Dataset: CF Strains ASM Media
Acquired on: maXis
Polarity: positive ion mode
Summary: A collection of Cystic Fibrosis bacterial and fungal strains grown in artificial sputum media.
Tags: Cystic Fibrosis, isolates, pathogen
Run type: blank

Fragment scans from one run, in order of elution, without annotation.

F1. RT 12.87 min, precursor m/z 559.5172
mz 559.520 intensity 100
mz 216.918 intensity 29
mz 515.328 intensity 25
mz 132.984 intensity 20
mz 447.300 intensity 17
mz 160.035 intensity 17
mz 557.436 intensity 17
mz 163.011 intensity 16
mz 181.949 intensity 16
mz 330.291 intensity 16
mz 268.996 intensity 15
mz 354.161 intensity 15
mz 372.161 intensity 15
mz 158.964 intensity 15
mz 351.033 intensity 15
mz 357.145 intensity 15
mz 349.433 intensity 14
mz 515.979 intensity 14
mz 459.294 intensity 13
mz 513.395 intensity 13
mz 161.085 intensity 13
mz 312.296 intensity 13
mz 226.065 intensity 12
mz 226.945 intensity 12
mz 308.301 intensity 12
mz 500.376 intensity 12
mz 557.568 intensity 12
mz 137.133 intensity 11
mz 218.917 intensity 10
mz 503.556 intensity 10
mz 171.065 intensity 10
mz 453.142 intensity 9
mz 183.064 intensity 8
mz 411.271 intensity 8

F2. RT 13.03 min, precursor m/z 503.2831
mz 503.282 intensity 100
mz 457.277 intensity 24
mz 443.329 intensity 16
mz 127.033 intensity 13
mz 276.230 intensity 13
mz 501.524 intensity 13
mz 251.077 intensity 12
mz 233.071 intensity 12
mz 253.888 intensity 11
mz 443.140 intensity 11
mz 501.317 intensity 11
mz 399.346 intensity 10
mz 134.101 intensity 10
mz 458.286 intensity 10
mz 445.235 intensity 10
mz 237.174 intensity 9
mz 403.197 intensity 9
mz 443.258 intensity 9
mz 361.260 intensity 9
mz 176.067 intensity 9
mz 448.307 intensity 9
mz 500.531 intensity 8
mz 227.080 intensity 8
mz 270.005 intensity 8
mz 500.480 intensity 7
mz 442.965 intensity 7
mz 205.193 intensity 7
mz 385.985 intensity 7
mz 200.876 intensity 6
mz 317.156 intensity 5
mz 403.304 intensity 5
mz 437.247 intensity 5
mz 400.244 intensity 5

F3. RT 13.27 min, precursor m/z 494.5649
mz 494.567 intensity 100
mz 255.128 intensity 11
mz 492.572 intensity 10
mz 184.076 intensity 9
mz 140.960 intensity 9
mz 242.140 intensity 8
mz 184.886 intensity 8
mz 270.313 intensity 8
mz 186.202 intensity 8
mz 240.963 intensity 8
mz 324.733 intensity 8
mz 335.758 intensity 7
mz 365.112 intensity 7
mz 487.279 intensity 7
mz 238.928 intensity 7
mz 441.806 intensity 7
mz 110.077 intensity 6
mz 282.041 intensity 6
mz 302.942 intensity 6
mz 271.322 intensity 6
mz 115.960 intensity 6
mz 231.078 intensity 6
mz 255.188 intensity 6
mz 256.842 intensity 5
mz 301.871 intensity 5
mz 485.802 intensity 5
mz 270.275 intensity 5
mz 314.030 intensity 5
mz 302.821 intensity 5
mz 339.004 intensity 5
mz 306.172 intensity 4
mz 240.815 intensity 4
mz 491.686 intensity 4

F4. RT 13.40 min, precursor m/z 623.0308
mz 540.007 intensity 100
mz 623.025 intensity 90
mz 477.984 intensity 87
mz 415.965 intensity 62
mz 393.970 intensity 56
mz 455.994 intensity 48
mz 558.005 intensity 46
mz 475.998 intensity 45
mz 135.108 intensity 42
mz 90.951 intensity 40
mz 463.800 intensity 39
mz 274.943 intensity 38
mz 356.203 intensity 37
mz 538.269 intensity 37
mz 501.160 intensity 35
mz 352.032 intensity 34
mz 289.758 intensity 33
mz 336.940 intensity 33
mz 351.974 intensity 33
mz 117.991 intensity 32
mz 354.936 intensity 32
mz 176.949 intensity 32
mz 362.905 intensity 31
mz 314.954 intensity 31
mz 508.783 intensity 31
mz 541.002 intensity 31
mz 247.990 intensity 30
mz 269.942 intensity 30
mz 292.917 intensity 30
mz 322.795 intensity 29
mz 395.016 intensity 29
mz 583.194 intensity 29
mz 297.178 intensity 28
mz 310.938 intensity 28
mz 353.963 intensity 28
mz 372.856 intensity 28

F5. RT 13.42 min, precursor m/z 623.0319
mz 623.030 intensity 100
mz 540.006 intensity 60
mz 475.996 intensity 37
mz 558.010 intensity 34
mz 413.975 intensity 33
mz 395.229 intensity 25
mz 89.996 intensity 25
mz 169.946 intensity 24
mz 301.816 intensity 23
mz 252.152 intensity 21
mz 218.894 intensity 21
mz 435.980 intensity 20
mz 551.609 intensity 20
mz 341.321 intensity 20
mz 477.995 intensity 20
mz 270.926 intensity 19
mz 351.964 intensity 19
mz 469.813 intensity 19
mz 501.814 intensity 19
mz 168.003 intensity 19
mz 139.983 intensity 18
mz 192.896 intensity 18
mz 349.965 intensity 18
mz 457.002 intensity 18
mz 416.960 intensity 18
mz 412.977 intensity 17
mz 620.688 intensity 17
mz 209.057 intensity 17
mz 216.971 intensity 17
mz 334.943 intensity 17
mz 561.259 intensity 17
mz 330.971 intensity 16
mz 456.007 intensity 16
mz 464.361 intensity 16
mz 618.590 intensity 16
mz 229.983 intensity 16

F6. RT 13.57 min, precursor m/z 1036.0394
mz 943.994 intensity 100
mz 115.039 intensity 60
mz 944.991 intensity 44
mz 543.488 intensity 18
mz 851.006 intensity 18
mz 831.611 intensity 16
mz 813.816 intensity 16
mz 834.732 intensity 15
mz 865.899 intensity 15
mz 834.192 intensity 15
mz 527.010 intensity 15
mz 924.613 intensity 14
mz 945.590 intensity 14
mz 861.220 intensity 14
mz 852.225 intensity 13
mz 861.039 intensity 13
mz 835.674 intensity 13
mz 428.841 intensity 13
mz 771.438 intensity 12
mz 890.640 intensity 12
mz 969.629 intensity 12
mz 526.495 intensity 12
mz 116.043 intensity 12
mz 287.034 intensity 12
mz 816.779 intensity 12
mz 922.007 intensity 11
mz 806.969 intensity 11
mz 432.480 intensity 11
mz 839.650 intensity 10
mz 702.597 intensity 10
mz 1024.737 intensity 10
mz 622.019 intensity 10
mz 434.495 intensity 9
mz 901.762 intensity 9
mz 945.107 intensity 9
mz 801.417 intensity 9

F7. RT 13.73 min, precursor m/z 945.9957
mz 943.986 intensity 100
mz 695.670 intensity 19
mz 182.959 intensity 18
mz 782.431 intensity 18
mz 748.233 intensity 17
mz 780.742 intensity 14
mz 834.520 intensity 13
mz 325.239 intensity 12
mz 944.119 intensity 12
mz 400.315 intensity 12
mz 239.020 intensity 11
mz 634.958 intensity 11
mz 858.014 intensity 11
mz 648.660 intensity 11
mz 729.651 intensity 11
mz 782.620 intensity 10
mz 801.523 intensity 10
mz 942.792 intensity 10
mz 758.704 intensity 10
mz 622.028 intensity 9
mz 801.878 intensity 9
mz 735.672 intensity 9
mz 923.030 intensity 9
mz 757.544 intensity 9
mz 267.053 intensity 8
mz 719.708 intensity 8
mz 668.612 intensity 8
mz 759.739 intensity 7
mz 862.749 intensity 7
mz 807.952 intensity 7
mz 744.367 intensity 7
mz 747.929 intensity 7
mz 718.743 intensity 6
mz 751.281 intensity 6
mz 944.184 intensity 6
mz 721.245 intensity 6

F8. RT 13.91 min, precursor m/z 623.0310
mz 540.009 intensity 100
mz 623.031 intensity 97
mz 477.990 intensity 67
mz 541.004 intensity 58
mz 393.975 intensity 46
mz 475.989 intensity 28
mz 292.926 intensity 25
mz 168.003 intensity 24
mz 331.948 intensity 23
mz 558.013 intensity 23
mz 354.906 intensity 22
mz 391.989 intensity 22
mz 164.964 intensity 21
mz 408.868 intensity 21
mz 432.806 intensity 21
mz 104.002 intensity 20
mz 383.844 intensity 20
mz 507.920 intensity 20
mz 235.203 intensity 19
mz 404.878 intensity 19
mz 455.984 intensity 19
mz 488.724 intensity 18
mz 609.310 intensity 18
mz 229.980 intensity 18
mz 523.316 intensity 18
mz 247.928 intensity 17
mz 432.930 intensity 17
mz 478.992 intensity 17
mz 492.701 intensity 17
mz 202.984 intensity 17
mz 394.016 intensity 17
mz 266.138 intensity 16
mz 370.931 intensity 16
mz 415.997 intensity 16
mz 146.061 intensity 16
mz 206.970 intensity 16

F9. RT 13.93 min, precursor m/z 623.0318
mz 540.009 intensity 100
mz 623.035 intensity 87
mz 475.990 intensity 55
mz 477.989 intensity 43
mz 353.959 intensity 33
mz 289.943 intensity 33
mz 354.936 intensity 28
mz 413.974 intensity 26
mz 125.994 intensity 23
mz 541.015 intensity 23
mz 496.184 intensity 22
mz 105.986 intensity 22
mz 434.976 intensity 21
mz 620.881 intensity 21
mz 187.962 intensity 20
mz 233.918 intensity 20
mz 376.357 intensity 20
mz 287.944 intensity 19
mz 541.825 intensity 19
mz 457.994 intensity 19
mz 323.878 intensity 18
mz 473.032 intensity 18
mz 247.928 intensity 18
mz 398.167 intensity 18
mz 414.952 intensity 18
mz 432.889 intensity 18
mz 446.015 intensity 17
mz 520.020 intensity 17
mz 176.059 intensity 17
mz 331.948 intensity 17
mz 479.757 intensity 17
mz 327.951 intensity 17
mz 455.999 intensity 17
mz 288.929 intensity 16
mz 331.981 intensity 16
mz 452.741 intensity 16
